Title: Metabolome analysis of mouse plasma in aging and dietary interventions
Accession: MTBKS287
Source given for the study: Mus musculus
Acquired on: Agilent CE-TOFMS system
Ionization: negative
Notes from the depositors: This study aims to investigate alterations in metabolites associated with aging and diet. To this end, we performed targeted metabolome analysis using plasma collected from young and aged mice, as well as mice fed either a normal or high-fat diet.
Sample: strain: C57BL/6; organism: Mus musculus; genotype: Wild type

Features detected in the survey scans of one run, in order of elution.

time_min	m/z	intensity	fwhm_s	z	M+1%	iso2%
26.69	92.509	1.6e3	5	-	-	-
26.69	144.991	1.6e3	90	-	-	-
26.69	96.970	1.4e3	7	-	-	-
26.70	60.117	9.5e3	7	-	-	-
26.70	134.047	2.1e3	6	-	-	-
26.70	106.022	2.0e3	29	-	-	-
26.72	60.510	4.3e3	6	-	-	-
26.72	118.426	2.0e3	3	-	-	-
26.73	60.600	3.8e3	7	-	-	-
26.74	58.812	4.3e3	5	-	-	-
26.74	62.024	2.4e3	5	-	-	-
26.75	60.202	6.9e3	5	-	-	-
26.76	92.218	3.3e3	5	-	-	-
26.76	77.993	2.4e3	8	-	-	-
26.79	59.914	8.8e3	5	-	-	-
26.79	58.972	4.6e3	20	-	-	-
26.79	61.245	2.3e3	7	-	-	-
26.79	58.493	2.2e3	6	-	-	-
26.79	61.391	2.1e3	5	-	-	-
26.82	61.760	1.6e3	7	-	-	-
26.82	121.991	1.4e3	5	-	-	-
26.83	58.571	3.4e3	5	-	-	-
26.83	60.727	3.3e3	7	-	-	-
26.83	61.541	1.8e3	5	-	-	-
26.83	696.026	1.5e3	9	-	-	-
26.84	61.445	2.0e3	14	-	-	-
26.86	58.856	4.3e3	6	-	-	-
26.86	118.274	2.1e3	4	-	-	-
26.87	118.629	2.0e3	11	-	-	-
26.88	137.048	1.7e3	33	-	-	-
26.89	61.290	2.3e3	7	-	-	-
26.91	58.669	4.4e3	5	-	-	-
26.91	60.745	3.0e3	9	-	-	-
26.91	61.345	2.1e3	5	-	-	-
26.91	121.407	2.1e3	7	-	-	-
26.91	117.933	1.6e3	5	-	-	-
26.93	137.043	1.5e3	30	-	-	-
26.93	122.113	1.4e3	7	-	-	-
26.94	106.025	1.5e3	7	-	-	-
26.95	118.148	2.1e3	11	-	-	-
